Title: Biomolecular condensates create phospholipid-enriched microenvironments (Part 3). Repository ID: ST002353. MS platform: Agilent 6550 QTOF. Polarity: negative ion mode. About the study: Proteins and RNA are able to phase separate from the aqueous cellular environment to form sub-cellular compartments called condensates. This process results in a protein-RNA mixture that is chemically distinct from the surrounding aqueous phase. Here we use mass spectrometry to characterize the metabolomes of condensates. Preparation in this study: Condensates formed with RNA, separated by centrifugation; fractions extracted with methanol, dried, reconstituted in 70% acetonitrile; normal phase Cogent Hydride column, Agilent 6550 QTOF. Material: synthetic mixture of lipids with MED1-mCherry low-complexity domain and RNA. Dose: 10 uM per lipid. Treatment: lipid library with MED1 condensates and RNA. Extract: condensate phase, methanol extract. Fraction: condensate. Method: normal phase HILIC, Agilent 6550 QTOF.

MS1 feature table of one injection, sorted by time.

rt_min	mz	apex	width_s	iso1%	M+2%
1.87	276.006	2.8e4	5	-	-
1.89	493.076	3.9e4	18	-	-
1.89	214.989	3.3e4	5	-	-
1.89	326.187	2.6e4	7	-	-
1.89	225.008	2.6e4	13	-	-
1.89	265.148	2.4e4	7	-	-
1.90	121.030	4.2e4	15	-	-
1.90	198.994	3.1e4	12	-	-
1.90	312.172	2.7e4	8	-	-
1.90	589.243	2.4e4	5	-	-
1.90	202.987	2.3e4	6	-	-
1.92	155.866	3.9e4	14	-	-
1.92	631.289	2.9e4	8	-	-
1.92	239.021	2.5e4	12	-	-
1.92	604.261	2.0e4	4	-	-
1.92	241.007	1.8e4	4	-	-
1.94	167.002	3.6e4	28	-	-
1.94	335.042	2.4e4	11	-	-
1.94	227.024	2.2e4	6	-	-
1.95	162.984	2.1e4	21	-	-
1.95	100.004	1.7e4	6	-	-
1.97	345.149	3.9e4	26	-	-
1.97	317.027	2.8e4	11	-	-
1.97	151.008	2.7e4	10	-	-
1.97	282.038	2.3e4	12	-	-
1.97	508.052	1.8e4	8	-	-
1.98	236.129	3.4e4	31	-	-
1.98	68.996	3.3e4	39	-	-
1.98	223.024	3.1e4	31	-	-
1.98	245.103	2.9e4	17	-	-
1.98	190.017	2.8e4	16	-	-
1.98	234.993	2.8e4	31	-	-
1.98	207.139	2.5e4	19	-	-
1.98	249.978	2.4e4	16	-	-
1.98	72.993	2.3e4	43	-	-
1.98	173.048	2.3e4	9	-	-
1.98	231.013	2.3e4	11	-	-
1.98	435.082	2.3e4	9	-	-
1.98	239.129	2.2e4	15	-	-
1.98	237.149	2.1e4	11	-	-
